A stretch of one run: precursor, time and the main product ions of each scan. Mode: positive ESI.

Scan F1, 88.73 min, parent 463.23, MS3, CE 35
<mz_array>154.956 198.922 247.050 266.148 279.354 280.110 309.644 359.431 365.581 419.178 420.173 434.721 445.532 446.251</mz_array>
<intensity_array>111 40 103 151 48 146 142 96 216 185 1000 64 179 111</intensity_array>

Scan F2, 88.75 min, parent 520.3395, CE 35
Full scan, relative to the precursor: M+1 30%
<mz_array>184.016 475.686 478.243 502.512 503.433</mz_array>
<intensity_array>366 78 66 662 1000</intensity_array>

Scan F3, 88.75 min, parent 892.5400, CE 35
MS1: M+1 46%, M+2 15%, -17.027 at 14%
<mz_array>320.972 327.407 416.695 505.507 638.914 680.750 699.618 709.936 875.437</mz_array>
<intensity_array>72 42 135 47 66 64 135 120 1000</intensity_array>

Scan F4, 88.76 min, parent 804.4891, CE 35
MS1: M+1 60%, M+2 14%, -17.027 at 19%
<mz_array>313.173 416.961 548.991 595.526 683.498 787.325</mz_array>
<intensity_array>59 70 46 45 72 1000</intensity_array>

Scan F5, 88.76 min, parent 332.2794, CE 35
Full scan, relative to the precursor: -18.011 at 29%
<mz_array>132.832 155.070 169.214 177.168 203.207 220.915 224.875 231.173 239.124 247.145 253.173 256.248 261.280 276.062 279.342 297.166 300.290 314.210 314.933</mz_array>
<intensity_array>150 115 40 125 63 106 72 50 149 95 53 263 490 123 818 62 147 1000 452</intensity_array>

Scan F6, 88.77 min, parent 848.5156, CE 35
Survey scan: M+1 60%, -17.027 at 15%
<mz_array>265.326 269.163 329.061 371.130 373.065 395.393 397.216 485.189 524.221 548.870 552.291 593.555 640.318 743.624 767.227 802.454 831.420 832.356</mz_array>
<intensity_array>70 58 79 68 45 80 76 65 82 43 47 187 75 88 75 72 1000 425</intensity_array>

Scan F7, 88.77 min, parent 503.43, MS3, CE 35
<mz_array>163.972 378.091 443.619 444.475 485.179</mz_array>
<intensity_array>53 127 263 1000 48</intensity_array>

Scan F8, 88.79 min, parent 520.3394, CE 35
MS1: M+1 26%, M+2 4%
<mz_array>184.090 357.299 459.265 502.477 503.533</mz_array>
<intensity_array>57 42 56 70 1000</intensity_array>

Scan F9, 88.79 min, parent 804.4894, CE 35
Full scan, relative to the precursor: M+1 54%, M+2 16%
<mz_array>225.017 249.257 311.256 463.336 593.293 611.354 620.907 680.985 683.372 786.359 787.335</mz_array>
<intensity_array>63 65 41 94 61 80 55 47 161 48 1000</intensity_array>

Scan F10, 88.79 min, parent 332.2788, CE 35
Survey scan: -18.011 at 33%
<mz_array>168.816 191.123 207.201 227.152 233.190 237.176 257.162 274.270 279.228 314.096</mz_array>
<intensity_array>694 965 93 288 273 144 518 550 1000 74</intensity_array>

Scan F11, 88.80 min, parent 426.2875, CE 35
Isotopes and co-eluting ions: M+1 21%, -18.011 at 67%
<mz_array>205.097 266.945 281.266 311.148 337.366 339.422 366.050 371.986 385.414 390.951 408.272</mz_array>
<intensity_array>225 114 124 123 69 129 156 73 192 338 1000</intensity_array>

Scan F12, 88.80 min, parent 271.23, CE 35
<mz_array>126.988 146.998 155.120 215.116 250.795 253.126</mz_array>
<intensity_array>40 59 51 41 83 1000</intensity_array>

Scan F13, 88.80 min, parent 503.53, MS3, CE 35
<mz_array>244.421 289.128 443.261 444.413</mz_array>
<intensity_array>49 56 184 1000</intensity_array>

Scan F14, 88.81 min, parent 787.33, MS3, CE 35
<mz_array>274.795 311.160 329.846 419.420 549.441 683.395 699.175 743.676</mz_array>
<intensity_array>644 370 205 745 1000 504 468 434</intensity_array>

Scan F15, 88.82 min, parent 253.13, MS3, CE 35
<mz_array>217.216 235.336</mz_array>
<intensity_array>483 1000</intensity_array>

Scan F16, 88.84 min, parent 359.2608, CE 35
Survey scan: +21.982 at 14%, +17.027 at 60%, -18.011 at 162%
<mz_array>251.298 265.288 315.240 341.360</mz_array>
<intensity_array>394 178 52 1000</intensity_array>

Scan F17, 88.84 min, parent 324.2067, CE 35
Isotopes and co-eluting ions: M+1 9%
<mz_array>268.163</mz_array>
<intensity_array>1000</intensity_array>

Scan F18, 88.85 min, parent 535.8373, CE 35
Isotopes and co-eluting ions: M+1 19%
<mz_array>226.861 308.331 401.209 406.123 410.704 444.683 464.531 469.181 491.299 493.231 517.477 518.506</mz_array>
<intensity_array>417 122 224 1000 152 639 448 242 370 189 278 474</intensity_array>

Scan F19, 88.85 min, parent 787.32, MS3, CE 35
<mz_array>299.318 566.944 577.484 616.852 636.916 683.434</mz_array>
<intensity_array>891 364 640 540 1000 334</intensity_array>

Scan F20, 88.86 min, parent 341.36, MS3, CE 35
<mz_array>118.796 129.817 130.902 135.178 139.115 149.082 159.246 161.387 172.958 191.244 243.302 247.198 251.279 323.277</mz_array>
<intensity_array>155 97 72 646 116 165 79 135 203 92 89 85 475 1000</intensity_array>

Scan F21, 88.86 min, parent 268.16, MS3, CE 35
<mz_array>212.121</mz_array>
<intensity_array>1000</intensity_array>

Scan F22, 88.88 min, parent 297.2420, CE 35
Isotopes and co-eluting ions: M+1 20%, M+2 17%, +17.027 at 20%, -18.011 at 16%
<mz_array>197.129 211.108 239.197 279.181</mz_array>
<intensity_array>77 53 178 1000</intensity_array>

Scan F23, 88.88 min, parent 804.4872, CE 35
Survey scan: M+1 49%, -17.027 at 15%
<mz_array>308.953 329.915 353.256 368.059 373.281 416.107 418.116 441.303 550.259 568.516 580.139 617.023 653.563 656.829 684.182 744.305 770.384 787.286 788.433</mz_array>
<intensity_array>67 57 76 45 48 58 48 155 71 133 91 94 105 319 248 44 43 265 1000</intensity_array>

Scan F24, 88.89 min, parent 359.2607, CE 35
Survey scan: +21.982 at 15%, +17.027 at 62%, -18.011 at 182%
<mz_array>251.299 323.158 341.218</mz_array>
<intensity_array>343 43 1000</intensity_array>

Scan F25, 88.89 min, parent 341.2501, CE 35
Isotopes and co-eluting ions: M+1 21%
<mz_array>271.169 325.296</mz_array>
<intensity_array>130 1000</intensity_array>

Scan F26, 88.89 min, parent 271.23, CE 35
<mz_array>210.772 253.152</mz_array>
<intensity_array>46 1000</intensity_array>

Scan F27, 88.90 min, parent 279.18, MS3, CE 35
<mz_array>83.016 94.864 98.848 108.975 111.022 119.044 121.008 122.880 133.148 135.171 137.015 145.068 147.356 163.086 165.005 167.103 168.972 172.994 176.939 183.018 196.692 201.148 203.294 219.420 221.060 237.341 243.181 261.274</mz_array>
<intensity_array>63 338 72 73 54 180 56 55 47 317 72 43 72 182 134 91 184 170 49 205 75 141 549 65 742 253 475 1000</intensity_array>

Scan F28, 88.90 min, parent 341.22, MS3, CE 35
<mz_array>120.773 134.759 144.949 151.334 157.127 158.803 173.237 186.678 232.965 233.568 243.193 247.486 251.363 273.157 305.310 323.276</mz_array>
<intensity_array>349 194 134 239 243 151 75 92 345 260 179 172 317 383 153 1000</intensity_array>

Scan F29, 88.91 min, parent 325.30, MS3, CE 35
<mz_array>128.955 136.306 142.943 144.941 147.172 167.231 168.813 170.947 180.871 183.803 206.844 281.974 307.266</mz_array>
<intensity_array>231 149 100 108 157 175 149 103 145 81 78 150 1000</intensity_array>

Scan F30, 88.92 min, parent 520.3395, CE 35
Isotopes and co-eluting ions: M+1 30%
<mz_array>183.988 502.516</mz_array>
<intensity_array>212 1000</intensity_array>

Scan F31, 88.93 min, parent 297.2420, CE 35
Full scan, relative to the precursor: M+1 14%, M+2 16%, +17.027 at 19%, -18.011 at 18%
<mz_array>197.059 211.121 221.198 225.227 237.227 239.195 261.195 279.150</mz_array>
<intensity_array>119 85 48 67 51 190 42 1000</intensity_array>

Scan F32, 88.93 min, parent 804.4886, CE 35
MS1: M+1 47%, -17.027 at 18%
<mz_array>249.102 388.317 398.334 418.064 491.920 545.461 550.392 683.474 684.373 744.532 787.426 788.372</mz_array>
<intensity_array>176 54 262 189 235 181 144 191 221 170 376 1000</intensity_array>

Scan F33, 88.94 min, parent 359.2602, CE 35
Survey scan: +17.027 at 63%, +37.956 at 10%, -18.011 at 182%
<mz_array>151.139 251.198 265.269 341.286 342.126</mz_array>
<intensity_array>56 235 86 1000 43</intensity_array>

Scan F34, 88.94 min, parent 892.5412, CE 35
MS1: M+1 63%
<mz_array>267.292 308.938 353.089 367.259 373.177 374.355 401.339 418.180 490.388 568.082 593.267 593.909 637.014 638.451 684.351 692.972 728.528 770.309 772.353 831.149 857.427 867.942 875.253 876.341 877.007</mz_array>
<intensity_array>305 87 70 109 195 52 51 154 64 96 80 68 69 67 111 135 56 77 197 75 62 74 642 1000 72</intensity_array>

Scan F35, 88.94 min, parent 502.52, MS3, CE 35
<mz_array>263.484 443.270</mz_array>
<intensity_array>64 1000</intensity_array>

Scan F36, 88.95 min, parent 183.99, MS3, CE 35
<mz_array>86.137 124.856</mz_array>
<intensity_array>1000 487</intensity_array>

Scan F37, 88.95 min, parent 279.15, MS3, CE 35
<mz_array>96.784 118.996 135.299 145.112 151.094 159.153 165.280 183.116 203.407 223.172 233.007 237.002 261.325</mz_array>
<intensity_array>95 92 211 176 847 514 90 614 371 297 190 100 1000</intensity_array>

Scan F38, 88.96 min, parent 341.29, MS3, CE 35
<mz_array>134.981 159.053 186.671 233.155 242.895 247.165 251.386 257.250 285.150 323.375</mz_array>
<intensity_array>353 274 155 491 171 572 183 274 161 1000</intensity_array>

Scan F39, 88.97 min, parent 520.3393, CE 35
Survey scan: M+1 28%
<mz_array>184.044 502.447</mz_array>
<intensity_array>121 1000</intensity_array>

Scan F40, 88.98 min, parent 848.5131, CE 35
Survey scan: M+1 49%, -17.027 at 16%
<mz_array>265.076 353.126 367.074 373.273 396.977 489.274 549.083 725.316 743.422 769.245 813.266 830.393 831.307</mz_array>
<intensity_array>48 42 76 152 51 88 49 52 50 72 63 91 1000</intensity_array>

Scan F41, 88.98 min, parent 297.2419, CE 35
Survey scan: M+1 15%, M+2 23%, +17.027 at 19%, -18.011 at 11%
<mz_array>153.002 196.991 225.185 237.291 239.161 279.211</mz_array>
<intensity_array>50 47 69 50 144 1000</intensity_array>

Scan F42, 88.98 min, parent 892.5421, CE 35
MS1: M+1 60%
<mz_array>313.287 355.189 401.099 402.854 485.073 497.929 534.973 593.452 681.526 832.178 835.607 857.434 873.469 875.485 876.194 876.938</mz_array>
<intensity_array>187 140 354 88 68 169 70 62 68 169 48 88 55 1000 772 114</intensity_array>

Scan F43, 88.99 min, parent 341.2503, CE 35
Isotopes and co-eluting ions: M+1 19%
<mz_array>271.217 307.278 325.197</mz_array>
<intensity_array>60 53 1000</intensity_array>

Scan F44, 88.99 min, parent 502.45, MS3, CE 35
<mz_array>263.506 443.246</mz_array>
<intensity_array>66 1000</intensity_array>

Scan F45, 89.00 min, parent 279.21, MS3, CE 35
<mz_array>94.972 97.048 105.156 109.095 110.963 112.705 123.036 133.132 135.022 137.151 147.086 158.985 163.326 165.218 168.890 176.791 183.383 189.191 193.094 203.208 221.125 237.392 243.161 261.319</mz_array>
<intensity_array>224 179 98 141 365 198 198 558 68 625 299 307 443 159 543 645 154 436 141 417 249 687 537 1000</intensity_array>

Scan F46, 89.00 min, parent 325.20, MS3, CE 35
<mz_array>108.993 120.721 145.193 157.023 164.874 169.127 171.187 184.324 185.222 194.909 224.921 243.303 247.302 249.023 297.004 307.354</mz_array>
<intensity_array>43 82 49 40 52 152 77 81 100 52 44 45 192 126 82 1000</intensity_array>

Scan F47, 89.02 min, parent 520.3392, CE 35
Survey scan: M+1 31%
<mz_array>184.080 502.427</mz_array>
<intensity_array>182 1000</intensity_array>

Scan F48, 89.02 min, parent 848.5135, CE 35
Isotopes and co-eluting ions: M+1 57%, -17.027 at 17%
<mz_array>353.407 373.187 621.351 727.413 743.303 831.257</mz_array>
<intensity_array>68 108 58 194 66 1000</intensity_array>

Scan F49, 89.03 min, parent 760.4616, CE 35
<mz_array>217.139 218.988 251.215 328.759 339.267 353.125 358.753 373.170 403.102 416.894 419.171 547.303 550.901 600.008 639.389 655.469 699.390 742.685 743.387</mz_array>
<intensity_array>132 47 94 43 62 53 71 158 43 180 47 64 84 88 566 61 172 559 1000</intensity_array>

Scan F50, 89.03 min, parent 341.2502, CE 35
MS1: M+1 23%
<mz_array>271.034 325.276</mz_array>
<intensity_array>65 1000</intensity_array>

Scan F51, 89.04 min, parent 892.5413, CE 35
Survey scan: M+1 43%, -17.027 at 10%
<mz_array>295.135 301.106 307.179 313.210 329.401 336.413 401.007 414.952 445.516 725.284 771.384 831.194 832.449 837.281 875.360 876.403</mz_array>
<intensity_array>73 43 44 73 42 45 41 56 84 44 115 46 106 56 1000 792</intensity_array>

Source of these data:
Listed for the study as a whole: food metagenome, blank sample
Instrument: LTQ-FT (Thermo Fisher Scientific)
Sample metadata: food: Liquid milk; organism: food metagenome
Project: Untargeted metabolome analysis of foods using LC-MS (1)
